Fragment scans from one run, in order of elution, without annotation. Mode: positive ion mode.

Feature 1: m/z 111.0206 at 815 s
mz,intensity
88.004,63
89.001,15
91.991,11
97.009,100
98.007,28
100.014,19
101.012,10
106.014,73
107.014,18
109.021,33
111.019,31

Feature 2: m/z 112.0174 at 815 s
mz,intensity
84.993,17
87.952,7
88.006,34
89.002,21
97.010,100
98.006,65
100.013,14
106.015,70
107.014,9
109.016,20
110.015,15

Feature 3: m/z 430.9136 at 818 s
mz,intensity
90.977,26
123.051,9
132.980,8
226.951,100
227.956,24
246.855,13
252.881,11
261.182,9
280.990,14
294.115,14
306.167,14
362.983,9
386.898,11
392.979,10
409.872,15
418.212,14
428.349,14
429.308,10

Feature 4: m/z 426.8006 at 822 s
mz,intensity
82.936,10
90.977,100
184.888,10
185.888,12
190.899,32
194.083,13
198.958,11
208.905,13
218.924,10
226.902,17
226.954,31
242.839,13
250.959,9
258.890,11
363.802,9
378.819,11
380.895,11
424.447,31

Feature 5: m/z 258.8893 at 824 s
mz,intensity
90.952,6
90.976,100
99.079,11
122.979,14
129.068,9
148.087,11
189.050,13
199.069,11
200.858,12
201.086,10
202.177,10
203.102,11
213.062,15
217.085,18
243.065,8
257.108,10
257.146,10
257.264,13

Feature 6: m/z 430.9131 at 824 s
mz,intensity
80.949,14
90.978,47
122.056,11
158.963,48
160.099,12
174.101,10
184.878,14
190.903,13
196.877,14
226.900,18
226.951,100
227.963,17
235.054,12
252.843,11
315.085,11
362.226,14
384.259,11
429.275,19

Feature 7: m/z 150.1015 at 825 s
mz,intensity
80.948,32
82.946,24
90.977,5
109.074,18
110.078,15
135.094,13
150.099,100

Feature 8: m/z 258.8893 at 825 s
mz,intensity
90.962,16
90.976,100
91.083,11
91.982,11
175.105,7
176.083,9
191.040,7
198.108,11
199.076,8
202.086,9
203.103,10
215.141,10
217.051,11
229.052,30
232.138,11
254.916,11
257.133,10
257.189,5

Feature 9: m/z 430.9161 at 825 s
mz,intensity
80.950,10
90.978,23
158.945,13
158.964,45
165.089,10
206.875,9
226.949,100
258.888,9
261.871,13
284.065,10
294.935,10
327.683,10
388.752,9
416.272,9
428.305,15
429.032,9
429.197,10
429.284,11

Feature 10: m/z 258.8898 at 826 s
mz,intensity
90.977,100
108.985,8
127.074,8
127.136,5
152.927,11
161.061,6
189.054,7
197.097,5
201.103,7
202.093,10
210.921,9
218.063,9
218.087,5
229.045,5
233.901,5
257.112,9
257.134,8
257.149,7

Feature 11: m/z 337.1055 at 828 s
mz,intensity
82.945,11
90.973,3
99.115,6
107.966,4
110.068,6
111.108,5
181.089,6
190.888,3
202.948,2
267.087,7
268.961,7
289.139,4
290.859,3
310.116,5
316.901,3
330.998,5
335.125,3
337.103,100

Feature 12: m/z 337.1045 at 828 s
mz,intensity
97.100,5
108.054,6
114.094,8
176.112,5
184.891,11
209.909,6
226.922,7
237.123,4
239.099,7
252.106,6
252.994,4
269.861,8
276.188,5
291.137,6
305.210,4
308.050,6
335.210,7
337.107,100

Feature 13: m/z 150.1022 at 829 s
mz,intensity
80.948,43
82.944,5
90.977,6
108.903,4
110.072,14
118.015,7
119.066,10
133.075,5
150.101,100

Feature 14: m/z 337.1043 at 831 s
mz,intensity
167.920,5
171.998,11
175.904,5
190.902,6
226.880,5
226.959,6
267.944,7
271.138,6
275.099,4
293.165,6
296.334,7
337.106,100

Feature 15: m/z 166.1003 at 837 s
mz,intensity
80.058,5
80.950,6
83.065,9
84.078,7
97.074,8
109.075,14
124.089,19
124.931,7
125.075,4
126.066,9
138.051,5
148.088,14
151.048,5
163.085,4
166.100,100

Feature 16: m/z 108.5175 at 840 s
mz,intensity
108.079,100
108.517,65

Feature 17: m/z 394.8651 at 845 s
mz,intensity
90.975,75
123.049,9
158.962,88
161.021,9
175.093,9
225.009,10
225.084,13
226.952,100
227.956,13
231.062,12
235.087,12
252.883,9
270.975,10
321.337,9
354.974,10
377.342,11
393.214,42
393.310,12

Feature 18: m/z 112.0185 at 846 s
mz,intensity
89.005,32
97.009,100
98.007,59
100.011,27
101.014,15
106.013,43
107.011,16
109.019,24
110.014,16

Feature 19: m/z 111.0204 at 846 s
mz,intensity
78.998,11
88.007,80
89.002,11
96.985,11
97.010,100
98.009,11
100.016,21
106.013,32
109.026,20
111.022,9

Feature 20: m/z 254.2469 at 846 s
mz,intensity
109.047,8
111.113,11
123.042,5
137.096,6
151.110,8
184.888,6
185.893,7
194.208,8
196.119,11
197.146,7
202.903,11
211.940,7
212.238,36
213.242,5
236.098,5
254.250,100

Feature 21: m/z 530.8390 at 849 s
mz,intensity
80.951,12
90.975,10
136.049,7
158.964,35
160.972,10
191.895,13
195.002,12
216.920,8
226.919,13
226.952,100
230.912,7
252.170,8
294.939,10
329.220,7
362.924,7
367.169,9
381.804,8
494.924,8

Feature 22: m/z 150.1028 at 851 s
mz,intensity
80.947,57
82.943,6
90.976,10
108.054,8
112.066,10
122.963,7
124.085,8
133.075,17
150.101,100

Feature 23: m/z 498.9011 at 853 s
mz,intensity
107.970,6
143.029,11
158.963,44
167.072,10
175.961,14
184.890,6
190.970,11
226.953,100
227.961,6
231.033,7
265.974,7
298.994,8
360.948,7
362.923,30
430.197,7
430.911,8
461.403,13
495.843,8

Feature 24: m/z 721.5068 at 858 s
mz,intensity
148.997,10
185.988,4
216.919,7
226.944,6
424.776,6
439.205,5
556.854,10
575.516,11
577.522,9
578.592,5
597.481,5
608.394,5
663.455,18
685.436,100
686.439,19
696.010,6
718.685,5
721.505,59

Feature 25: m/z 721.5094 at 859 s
mz,intensity
184.884,5
216.921,6
226.953,4
226.981,4
437.769,3
495.260,3
496.356,4
575.511,4
597.488,3
607.386,5
607.435,3
622.909,4
663.448,17
685.432,100
686.400,4
686.438,9
719.460,6
721.505,57

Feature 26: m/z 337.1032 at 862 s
mz,intensity
133.077,7
223.205,6
226.029,8
226.137,6
226.942,8
231.930,7
232.872,12
252.019,11
269.001,10
312.964,8
335.223,11
337.102,100

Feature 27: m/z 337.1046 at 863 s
mz,intensity
173.989,5
184.885,9
202.075,3
268.130,7
335.179,7
335.225,8
337.104,100

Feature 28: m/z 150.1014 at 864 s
mz,intensity
80.948,15
121.073,7
122.087,7
124.086,8
133.073,8
134.065,7
135.095,7
150.104,100

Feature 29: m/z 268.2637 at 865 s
mz,intensity
90.982,11
123.113,16
129.989,6
132.984,13
138.905,8
140.065,8
140.970,8
156.135,8
175.099,8
179.121,12
184.893,8
191.181,10
226.222,10
226.251,33
227.253,7
228.134,8
235.208,7
268.267,100

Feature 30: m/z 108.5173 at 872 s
mz,intensity
107.966,12
108.083,100

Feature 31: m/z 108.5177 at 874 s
mz,intensity
97.838,69
99.516,100

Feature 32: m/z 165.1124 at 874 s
mz,intensity
83.061,8
107.059,4
109.074,4
115.967,5
117.976,3
119.975,5
123.085,9
124.089,28
125.079,6
125.106,6
146.067,6
147.001,9
147.091,4
148.081,15
149.092,6
150.093,6
165.110,100

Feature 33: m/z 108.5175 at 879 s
mz,intensity
79.938,13
87.005,22
88.004,35
89.950,11
94.938,12
96.006,32
97.009,90
97.987,12
98.012,100
99.947,7
106.014,15
106.903,11
107.009,11

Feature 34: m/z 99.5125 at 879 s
mz,intensity
88.005,23
89.002,4
96.918,2
97.010,100
97.072,3
98.008,14

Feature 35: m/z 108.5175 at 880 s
mz,intensity
77.998,11
79.939,7
85.007,8
87.006,89
89.008,9
94.935,8
95.034,14
96.009,68
97.010,23
98.014,100
98.916,11
98.949,6
99.016,8
99.922,9
104.030,9
105.016,31
106.015,50

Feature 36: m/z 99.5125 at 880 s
mz,intensity
74.937,7
76.932,2
79.000,4
79.016,3
87.005,11
88.005,25
89.003,6
89.951,3
96.011,6
97.009,100
98.007,11

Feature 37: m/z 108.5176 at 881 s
mz,intensity
86.006,14
87.004,95
91.017,5
92.071,3
95.012,5
95.030,5
96.009,100
98.013,45
99.946,3
103.888,7
104.017,6
104.034,13
105.863,7
106.014,4

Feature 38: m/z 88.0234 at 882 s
mz,intensity
77.997,54
78.999,47
86.006,100
86.028,39
88.022,37

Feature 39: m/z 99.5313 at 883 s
mz,intensity
87.005,39
88.008,24
88.021,22
89.003,7
90.949,14
96.010,52
97.010,100
97.031,32
98.007,24

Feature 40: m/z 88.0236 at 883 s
mz,intensity
77.999,20
78.109,31
86.006,100
86.030,34

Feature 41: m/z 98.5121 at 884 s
mz,intensity
78.000,10
86.008,2
86.959,3
86.973,3
87.004,56
87.098,2
88.004,5
89.938,2
90.949,6
96.009,100
97.010,13

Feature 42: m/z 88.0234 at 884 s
mz,intensity
77.999,40
86.006,100
86.096,16
88.021,17

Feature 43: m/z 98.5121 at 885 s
mz,intensity
77.998,4
86.007,5
87.004,100
90.947,8
96.010,84
97.010,10

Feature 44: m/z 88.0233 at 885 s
mz,intensity
77.002,48
78.000,100
78.023,40
82.996,38
86.005,96

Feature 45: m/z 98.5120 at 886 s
mz,intensity
77.999,4
86.005,2
87.004,100
88.024,2
90.947,3
95.011,3
96.009,84
97.011,6

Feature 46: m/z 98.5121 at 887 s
mz,intensity
77.999,3
86.007,3
87.004,81
90.947,7
95.013,3
96.009,100

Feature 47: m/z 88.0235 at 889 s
mz,intensity
77.000,12
77.998,50
86.008,100

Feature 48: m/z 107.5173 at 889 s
mz,intensity
78.999,9
86.006,100
87.004,29
88.952,13
90.902,7
94.012,8
94.995,9
95.011,37
96.009,54
97.030,11
97.950,4
99.949,8
104.017,18

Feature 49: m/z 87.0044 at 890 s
mz,intensity
82.998,100
85.314,88
87.006,91

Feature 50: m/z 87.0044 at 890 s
mz,intensity
86.007,100
87.007,24

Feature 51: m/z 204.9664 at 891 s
mz,intensity
106.991,10
108.962,10
112.945,13
128.949,25
131.974,16
139.990,18
147.003,11
155.977,11
159.970,11
160.017,30
172.027,35
182.044,14
184.080,13
185.057,33
186.958,15
187.059,15
191.999,10
192.040,100

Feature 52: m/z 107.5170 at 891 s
mz,intensity
77.001,14
78.997,12
86.006,100
87.003,11
95.012,61
96.010,24
104.018,10

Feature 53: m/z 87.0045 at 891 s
mz,intensity
86.006,100
87.006,13

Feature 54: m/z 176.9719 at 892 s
mz,intensity
84.964,14
86.956,11
89.939,15
118.967,17
125.004,15
135.924,12
135.943,12
146.961,14
153.955,26
157.983,12
158.006,22
158.952,16
159.051,14
159.972,32
162.042,20
162.975,23
163.938,11
176.973,100

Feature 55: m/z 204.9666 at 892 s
mz,intensity
114.971,35
124.968,18
128.950,27
131.977,34
132.986,21
140.006,23
158.001,25
160.017,91
176.973,30
178.055,20
181.948,19
185.065,34
186.952,20
191.881,20
192.037,100
192.066,24
201.954,19
204.970,27

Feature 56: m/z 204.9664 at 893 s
mz,intensity
95.086,19
114.973,25
118.938,18
132.959,16
140.938,16
160.018,66
163.942,32
169.020,17
172.024,59
181.947,29
182.910,15
185.058,53
186.959,16
192.039,100
194.982,42
195.964,20
198.917,16
200.944,27

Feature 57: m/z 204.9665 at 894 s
mz,intensity
89.941,6
128.061,13
135.946,10
146.017,7
163.937,10
169.976,10
172.026,19
176.970,8
179.946,10
181.028,8
181.949,24
185.063,11
186.954,18
192.037,100
193.035,9
201.078,8
202.968,8
204.967,10

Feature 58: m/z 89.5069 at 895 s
mz,intensity
77.999,4
86.006,7
87.004,100

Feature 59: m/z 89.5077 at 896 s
mz,intensity
77.999,8
86.007,10
87.004,100
88.007,3

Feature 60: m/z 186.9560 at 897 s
mz,intensity
105.934,22
111.934,20
117.983,27
118.943,44
119.978,24
128.949,28
131.973,21
135.942,34
136.952,37
141.970,15
143.958,19
144.992,17
153.954,45
159.968,17
163.939,52
179.952,21
181.948,100
184.973,13

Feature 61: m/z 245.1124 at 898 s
mz,intensity
91.058,15
105.044,15
153.069,22
155.090,12
159.044,19
173.060,15
186.060,21
189.057,100
190.051,21
192.226,13
199.021,13
199.045,18
201.054,52
204.071,13
212.071,14
215.075,18
239.925,14
243.098,88

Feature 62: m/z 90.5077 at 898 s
mz,intensity
78.000,10
79.021,4
86.003,4
87.005,100
87.046,3
87.085,4

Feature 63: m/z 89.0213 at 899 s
mz,intensity
74.934,6
77.998,9
79.020,8
86.007,7
87.005,100

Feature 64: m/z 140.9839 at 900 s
mz,intensity
84.943,10
90.949,10
97.969,100
100.946,11
102.010,12
111.966,14
113.964,84
114.969,16
115.979,19
116.973,17
118.939,35
118.965,12
123.078,10
126.961,13
131.976,49
136.951,41
136.996,14
139.086,12

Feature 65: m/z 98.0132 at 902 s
mz,intensity
78.000,9
82.997,3
86.006,9
87.005,100
90.948,9
94.014,3
95.009,10
96.009,47

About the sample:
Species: Citrus sinensis
MS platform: maXis 4G
Preparation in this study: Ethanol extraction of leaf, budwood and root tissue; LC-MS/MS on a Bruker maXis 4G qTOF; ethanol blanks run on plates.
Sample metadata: genotype: rootstock Sour Orange; material: Roots; extract: ethanol; setting: orchard grove; disease rating: 1.5; strain: Parson Brown scion; health: Survivor
Project: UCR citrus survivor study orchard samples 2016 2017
